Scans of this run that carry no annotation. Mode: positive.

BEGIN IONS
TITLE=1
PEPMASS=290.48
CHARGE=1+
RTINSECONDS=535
67.12 14
81.15 19
95.18 15
111.15 17
135.25 19
139.21 17
149.28 16
159.27 62
177.30 100
179.32 14
195.33 25
205.33 19
209.36 91
223.35 41
241.38 21
255.41 51
END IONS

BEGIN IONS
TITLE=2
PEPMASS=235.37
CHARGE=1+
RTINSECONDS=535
55.07 8
105.17 17
119.20 21
123.20 16
133.23 23
147.26 17
149.21 46
151.23 35
157.26 16
171.29 19
175.25 16
175.29 37
189.31 33
199.31 17
207.34 24
217.34 48
235.37 100
END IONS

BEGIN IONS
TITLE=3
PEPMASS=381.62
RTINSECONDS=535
81.15 11
93.16 14
121.22 11
133.23 12
287.41 14
303.46 16
305.44 11
331.48 12
333.46 11
347.49 16
347.53 19
365.52 30
365.56 14
381.53 11
381.57 12
381.62 100
END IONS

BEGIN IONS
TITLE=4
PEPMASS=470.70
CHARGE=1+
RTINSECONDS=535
279.51 58
343.46 41
357.52 44
375.51 58
375.55 62
389.54 49
393.54 51
393.58 43
403.54 49
403.57 85
417.60 43
421.56 95
421.60 82
435.59 70
435.63 100
435.67 33
453.62 52
453.66 70
454.66 25
470.67 22
470.70 26
END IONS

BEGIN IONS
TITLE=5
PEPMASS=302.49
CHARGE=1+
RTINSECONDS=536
115.15 4
121.22 7
123.20 8
135.25 6
157.26 6
171.29 7
175.29 10
189.31 17
193.31 6
199.31 9
207.34 29
217.34 41
235.37 99
236.37 6
253.39 100
254.40 6
261.37 9
END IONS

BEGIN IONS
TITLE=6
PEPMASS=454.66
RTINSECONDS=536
299.42 24
327.45 28
345.48 33
359.51 45
359.54 25
373.53 24
377.53 45
387.53 37
387.56 30
391.56 29
401.59 29
405.56 72
405.59 39
419.59 66
419.62 61
437.61 81
437.65 47
454.66 24
454.69 17
454.75 100
END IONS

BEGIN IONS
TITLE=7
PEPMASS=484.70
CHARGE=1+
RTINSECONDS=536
329.46 50
357.49 44
371.52 45
375.52 58
389.55 71
403.54 42
403.57 43
407.57 41
417.57 79
417.60 64
421.60 53
431.63 45
435.60 100
435.63 56
449.63 91
449.66 82
450.63 35
450.67 20
467.65 82
467.69 59
468.66 26
484.70 27
484.74 28
END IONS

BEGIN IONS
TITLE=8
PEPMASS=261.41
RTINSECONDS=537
95.14 19
96.15 12
99.14 13
145.24 14
159.24 12
173.27 19
187.30 15
194.32 25
201.25 5
201.29 21
201.33 19
212.35 33
243.34 12
243.38 13
261.37 100
261.41 42
261.44 11
END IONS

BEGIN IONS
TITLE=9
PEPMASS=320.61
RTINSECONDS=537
91.14 5
201.29 3
215.32 3
217.26 100
243.38 3
261.37 3
261.41 4
279.37 4
289.39 53
303.46 6
320.61 15
END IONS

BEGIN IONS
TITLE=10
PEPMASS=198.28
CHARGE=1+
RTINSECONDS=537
53.91 1
56.11 5
58.12 2
68.09 2
74.08 3
81.13 1
83.14 16
87.11 1
91.12 16
108.16 11
114.15 2
116.08 2
116.09 1
116.14 5
125.21 6
146.85 1
150.23 4
156.19 1
156.21 5
170.22 1
198.28 100
END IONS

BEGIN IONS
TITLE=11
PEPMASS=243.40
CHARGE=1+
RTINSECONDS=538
91.14 12
95.14 88
99.14 27
105.17 17
107.19 22
109.17 12
133.23 15
147.26 38
151.26 14
161.29 12
165.29 20
175.29 13
179.32 13
193.31 68
211.34 100
225.37 16
END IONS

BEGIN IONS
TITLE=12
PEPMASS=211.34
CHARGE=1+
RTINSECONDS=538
71.12 11
81.11 7
81.15 18
91.14 16
93.16 11
95.14 100
97.16 22
105.17 14
109.17 12
133.23 23
135.21 13
137.23 13
147.26 12
151.26 33
179.28 23
193.31 24
211.34 41
END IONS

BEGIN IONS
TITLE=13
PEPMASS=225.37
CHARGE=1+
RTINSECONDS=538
81.15 15
91.14 12
93.16 12
95.14 100
97.16 13
105.17 16
109.17 14
114.08 3
117.09 3
118.10 11
133.23 17
135.21 13
147.26 17
151.26 12
162.13 4
165.29 10
175.29 12
193.31 30
225.37 12
225.42 13
END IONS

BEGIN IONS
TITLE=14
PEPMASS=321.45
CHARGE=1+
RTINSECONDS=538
119.20 7
173.54 10
201.29 8
215.32 6
217.26 100
218.27 8
229.35 7
243.34 6
243.38 11
247.38 6
261.37 9
261.41 10
275.44 8
289.39 52
289.43 9
303.46 12
321.45 26
321.49 31
END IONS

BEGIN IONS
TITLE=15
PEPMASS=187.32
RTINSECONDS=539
55.11 12
57.09 8
67.12 35
69.14 5
79.13 5
81.15 8
83.17 23
88.11 86
95.18 5
109.17 7
109.21 100
131.22 6
146.85 3
159.27 5
187.26 5
187.30 36
187.31 44
187.33 5
END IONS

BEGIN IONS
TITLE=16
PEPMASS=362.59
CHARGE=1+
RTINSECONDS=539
91.14 17
129.20 21
173.54 15
174.26 41
175.25 25
192.29 69
210.32 49
257.41 14
285.43 19
299.46 14
303.46 16
322.35 10
327.48 20
331.48 16
345.51 41
362.56 14
362.59 100
362.66 9
END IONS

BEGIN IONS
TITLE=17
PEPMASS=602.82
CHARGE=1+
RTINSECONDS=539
95.14 6
111.15 5
133.23 6
136.25 62
137.25 7
149.24 5
163.24 7
173.54 17
173.55 9
177.27 5
207.31 5
210.36 100
211.36 13
219.32 5
231.33 5
475.63 5
489.66 6
503.65 5
507.69 5
535.71 11
549.78 5
553.74 8
567.77 11
567.85 4
568.77 5
568.82 5
585.81 8
602.83 68
END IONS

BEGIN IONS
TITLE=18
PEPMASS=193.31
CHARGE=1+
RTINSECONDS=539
55.07 7
59.11 18
65.07 5
69.10 6
81.15 19
85.11 21
91.14 36
93.16 21
95.14 76
105.17 56
108.07 15
111.15 20
119.20 41
129.15 5
133.23 73
146.83 5
146.85 7
147.26 55
149.24 34
151.26 28
165.29 21
175.29 43
193.28 21
193.31 100
END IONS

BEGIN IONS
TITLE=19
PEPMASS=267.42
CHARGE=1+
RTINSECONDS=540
93.16 23
95.14 21
95.18 14
97.16 29
123.20 20
133.23 21
135.25 19
151.26 20
189.31 27
193.31 31
207.34 100
217.34 44
221.37 16
235.37 84
249.40 25
267.42 90
END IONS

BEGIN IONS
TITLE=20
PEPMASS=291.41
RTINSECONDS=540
171.29 36
178.31 48
184.29 32
196.34 56
203.31 30
206.33 30
217.30 33
224.36 38
231.33 68
231.37 64
242.39 47
245.40 40
251.30 28
259.39 33
273.42 44
291.41 40
291.45 100
END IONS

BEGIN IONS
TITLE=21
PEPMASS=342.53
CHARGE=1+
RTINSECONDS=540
105.17 27
151.23 16
163.24 24
165.25 15
187.30 22
205.33 22
215.32 27
233.35 24
247.38 29
261.37 14
265.41 17
275.40 40
293.43 100
294.43 15
307.46 24
325.49 40
END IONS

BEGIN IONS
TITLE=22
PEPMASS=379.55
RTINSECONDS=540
229.37 52
232.31 70
241.36 43
250.33 72
259.39 42
285.43 39
287.41 50
301.44 58
317.49 57
319.47 40
345.51 85
347.49 53
363.50 45
363.54 100
379.51 36
379.55 76
END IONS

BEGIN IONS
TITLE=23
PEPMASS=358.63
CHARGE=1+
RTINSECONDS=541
69.14 10
203.31 10
221.34 9
231.33 9
245.40 10
249.36 11
263.39 9
263.42 11
273.42 8
281.42 12
290.48 10
291.45 14
309.44 17
323.47 11
341.50 15
358.63 100
END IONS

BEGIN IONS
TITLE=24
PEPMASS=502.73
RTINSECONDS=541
173.55 45
315.44 43
329.46 46
347.49 48
375.52 64
389.55 48
393.54 44
407.57 65
417.57 40
421.57 74
435.60 90
435.63 71
436.60 39
449.66 40
453.59 58
453.63 100
453.66 28
454.63 46
467.65 84
467.69 62
468.66 53
471.67 30
485.69 50
502.71 34
502.78 39
502.81 39
END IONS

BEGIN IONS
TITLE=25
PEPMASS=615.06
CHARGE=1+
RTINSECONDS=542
95.14 31
99.14 31
113.17 25
123.20 30
141.19 31
153.21 29
167.24 30
173.27 26
173.54 100
173.55 71
181.27 33
231.33 26
369.50 27
457.60 29
489.66 32
503.65 32
503.69 26
517.68 42
517.72 27
521.72 36
531.71 36
531.75 34
549.74 56
563.77 26
563.81 27
567.77 65
581.80 47
598.04 79
END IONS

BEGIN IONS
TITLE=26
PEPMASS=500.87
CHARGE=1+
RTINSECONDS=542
115.19 11
117.21 100
118.21 7
175.31 59
233.41 28
251.43 6
291.51 9
391.56 7
405.56 6
405.59 8
415.59 6
433.58 7
433.61 13
437.65 4
447.64 7
451.61 11
451.64 11
465.67 15
466.68 5
483.66 7
483.70 9
483.83 52
484.71 4
484.84 23
500.88 12
END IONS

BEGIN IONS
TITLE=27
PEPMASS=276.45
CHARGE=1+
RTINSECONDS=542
93.16 3
107.19 9
111.15 86
115.19 3
121.22 17
131.22 13
143.21 5
149.24 82
161.24 3
167.27 3
177.27 17
181.30 17
195.29 100
227.35 75
259.41 6
END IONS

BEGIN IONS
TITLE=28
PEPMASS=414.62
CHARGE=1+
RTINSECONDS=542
259.39 36
287.41 48
301.44 36
305.44 49
319.47 62
333.46 28
333.50 32
337.46 33
337.50 35
347.49 71
351.53 37
365.48 43
365.52 100
379.55 91
397.54 41
397.58 65
END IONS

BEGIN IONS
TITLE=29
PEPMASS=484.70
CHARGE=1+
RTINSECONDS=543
127.16 20
329.46 33
357.49 37
357.52 34
375.52 51
389.55 57
399.58 32
407.57 41
417.57 60
417.60 56
421.60 32
431.63 42
435.60 99
435.63 45
436.60 33
449.63 77
449.66 100
450.63 38
450.67 19
467.65 68
467.69 51
468.66 25
484.70 18
484.74 21
END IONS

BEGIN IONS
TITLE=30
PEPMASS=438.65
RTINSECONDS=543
315.47 25
329.46 38
343.49 53
347.49 27
357.49 27
357.52 31
361.52 45
371.52 36
375.55 39
389.55 70
403.57 75
403.61 32
407.57 26
421.60 100
421.64 29
438.65 46
END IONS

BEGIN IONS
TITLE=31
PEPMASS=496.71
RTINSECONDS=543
369.53 32
383.56 32
387.53 39
387.56 30
401.56 48
401.59 44
415.62 32
419.59 48
429.58 45
429.62 51
433.62 30
433.65 17
443.65 46
447.61 63
447.64 60
448.61 31
461.64 60
461.67 100
461.71 25
462.68 24
479.67 73
479.70 61
480.67 36
480.71 19
496.71 31
496.75 31
END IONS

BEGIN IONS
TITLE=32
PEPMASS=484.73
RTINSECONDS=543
127.16 38
145.19 20
315.44 37
329.46 40
357.49 45
375.52 53
389.54 51
403.54 38
403.57 38
407.57 48
417.57 65
417.60 60
431.63 39
435.60 100
435.63 46
436.60 35
449.63 86
449.66 79
450.63 38
450.67 35
467.65 76
467.69 51
468.66 37
484.70 25
END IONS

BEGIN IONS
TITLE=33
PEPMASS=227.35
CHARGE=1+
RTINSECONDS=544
55.11 7
79.13 9
81.15 8
93.16 14
107.19 15
111.15 100
120.09 4
121.22 24
131.22 12
149.24 84
149.28 7
163.31 8
167.27 11
177.27 13
191.33 10
195.29 39
209.36 20
END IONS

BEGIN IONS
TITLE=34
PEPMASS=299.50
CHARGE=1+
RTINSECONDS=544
95.18 5
109.17 5
119.20 4
133.23 4
155.26 5
161.26 5
161.29 4
163.24 5
189.28 4
207.31 5
229.35 7
241.40 5
256.44 14
257.44 9
267.39 8
299.50 100
END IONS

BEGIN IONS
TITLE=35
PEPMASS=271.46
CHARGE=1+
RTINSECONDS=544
69.14 19
83.17 16
95.18 18
107.19 19
109.21 74
115.19 17
119.20 15
121.22 12
133.23 12
149.28 100
187.30 12
189.35 39
217.37 21
225.41 12
235.40 17
253.43 18
END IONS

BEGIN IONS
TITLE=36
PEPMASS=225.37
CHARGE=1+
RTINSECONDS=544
55.07 6
57.09 50
81.15 28
91.14 21
93.16 21
95.14 34
95.18 35
105.17 25
109.17 100
117.09 6
118.10 20
119.20 32
137.23 45
141.14 5
147.26 32
161.29 23
162.13 8
165.29 37
193.31 60
225.37 19
225.42 23
END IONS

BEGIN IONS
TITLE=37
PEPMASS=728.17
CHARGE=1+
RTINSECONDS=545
173.54 2
674.09 2
675.10 1
692.12 5
693.12 3
710.15 18
711.15 12
728.03 1
728.18 100
END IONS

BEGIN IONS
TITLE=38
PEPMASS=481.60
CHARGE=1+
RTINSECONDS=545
89.13 19
93.16 22
119.20 14
127.16 92
128.17 7
131.22 13
145.19 55
145.24 13
159.27 14
173.54 14
287.49 13
415.59 14
433.58 20
433.62 17
447.61 19
447.65 24
464.66 7
465.64 24
465.67 22
481.44 17
481.60 100
481.65 16
481.68 21
END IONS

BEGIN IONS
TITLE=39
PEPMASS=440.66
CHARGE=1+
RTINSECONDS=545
229.37 100
327.48 21
331.48 19
345.48 20
345.51 28
363.50 19
363.54 23
373.53 40
377.57 18
387.56 20
391.53 28
391.56 51
405.56 19
405.59 60
423.59 30
423.62 52
440.67 14
440.78 25
END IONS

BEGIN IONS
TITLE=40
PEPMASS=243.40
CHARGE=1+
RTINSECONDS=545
55.07 5
57.09 21
81.15 31
93.16 24
95.18 41
105.17 17
119.20 28
123.20 21
133.23 19
147.26 27
161.29 80
165.29 31
171.29 23
179.32 46
189.31 32
193.31 25
243.40 100
END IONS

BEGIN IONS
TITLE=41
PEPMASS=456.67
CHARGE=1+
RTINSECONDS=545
301.44 40
329.46 39
343.49 31
347.49 44
361.52 52
365.52 29
375.52 33
379.51 29
379.55 41
389.55 75
393.58 30
407.54 41
407.57 100
421.60 88
421.64 36
439.63 80
439.67 18
456.68 16
END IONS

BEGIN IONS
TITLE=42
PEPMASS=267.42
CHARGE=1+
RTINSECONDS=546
69.14 8
93.16 16
95.18 11
97.16 29
111.19 10
123.20 15
139.21 13
151.23 15
151.26 17
189.31 19
193.31 28
207.34 100
217.34 41
235.37 85
249.40 8
267.42 79
END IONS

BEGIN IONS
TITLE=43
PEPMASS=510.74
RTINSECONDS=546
173.54 25
355.51 32
369.54 26
383.53 34
397.56 28
401.56 34
415.59 52
415.62 31
429.62 39
429.65 19
433.61 46
443.61 52
443.65 45
447.61 26
447.64 36
457.68 35
461.60 28
461.64 79
461.67 29
475.67 100
475.70 78
476.67 28
476.71 23
493.70 78
493.73 54
494.70 36
510.74 25
510.77 21
END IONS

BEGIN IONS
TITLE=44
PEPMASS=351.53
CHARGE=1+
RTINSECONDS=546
185.28 32
213.30 33
229.35 29
231.33 31
259.39 33
273.38 30
273.42 34
275.40 33
291.45 34
301.44 32
317.45 28
317.49 36
319.47 28
333.50 28
335.48 54
351.53 100
END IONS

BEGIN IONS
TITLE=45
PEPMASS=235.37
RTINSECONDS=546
55.07 8
91.14 20
105.17 19
110.07 8
119.20 25
123.17 9
133.23 24
147.23 20
147.26 22
161.26 28
173.54 22
175.25 27
175.29 37
189.31 38
203.27 30
207.34 24
217.34 55
235.33 31
235.37 100
END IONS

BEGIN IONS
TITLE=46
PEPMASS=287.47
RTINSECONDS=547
69.10 4
95.18 7
107.19 10
109.21 8
135.21 9
149.28 10
173.30 8
173.54 9
201.33 8
209.36 9
219.36 16
226.44 100
237.38 8
270.51 13
287.41 8
287.45 17
287.55 23
END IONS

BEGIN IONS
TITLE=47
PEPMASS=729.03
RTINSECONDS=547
102.47 2
107.19 3
109.17 2
125.18 3
130.25 2
133.23 2
145.21 2
145.95 2
146.82 2
146.83 2
146.84 2
146.85 3
153.33 2
165.25 2
173.54 4
173.55 2
187.26 2
205.29 2
210.73 2
266.62 2
305.44 2
314.97 2
427.03 2
693.12 3
711.15 16
712.15 4
729.11 3
729.18 100
END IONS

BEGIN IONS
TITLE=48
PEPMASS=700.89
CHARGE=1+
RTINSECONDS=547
81.15 5
85.11 12
95.14 3
95.18 3
103.14 48
109.17 4
113.14 100
131.16 4
133.23 4
135.21 3
163.22 9
165.26 3
173.54 18
173.55 7
181.27 4
187.26 3
195.30 4
243.29 35
244.30 4
261.32 6
293.38 5
359.42 7
391.48 10
423.53 6
648.92 3
665.91 5
701.00 6
701.10 4
END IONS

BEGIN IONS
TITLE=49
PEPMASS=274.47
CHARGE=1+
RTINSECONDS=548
81.15 36
95.18 66
119.20 24
121.22 31
123.20 35
143.21 40
147.26 25
161.29 100
165.29 22
173.54 34
175.27 25
207.34 53
215.32 26
225.37 77
274.51 23
274.55 63
END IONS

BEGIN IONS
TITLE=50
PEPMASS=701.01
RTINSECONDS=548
85.11 12
90.57 6
97.16 7
103.14 52
109.17 8
111.15 6
113.14 100
113.17 6
114.14 7
135.22 6
145.25 7
149.21 6
155.26 7
163.22 8
165.26 6
173.54 61
181.27 11
189.31 7
243.29 26
261.32 6
279.44 7
312.77 6
392.48 7
506.76 6
634.87 7
700.95 6
701.07 16
701.11 7
END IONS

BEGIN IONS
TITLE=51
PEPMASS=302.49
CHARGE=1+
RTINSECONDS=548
83.17 8
95.14 6
97.16 5
111.19 5
113.17 12
123.17 17
139.21 18
147.26 11
171.29 12
189.31 26
207.34 71
217.34 27
235.37 51
253.39 100
254.40 6
271.42 26
285.45 17
END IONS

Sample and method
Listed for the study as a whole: Synechococcus, environmental samples
Acquired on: Orbitrap ID-X
Extract: PPL solid-phase extraction
Method: Orbitrap ID-X, positive mode, MS2
Title: DOM Interlab-LCMS 2021 - lab13
Keywords: DOM, Interlab study
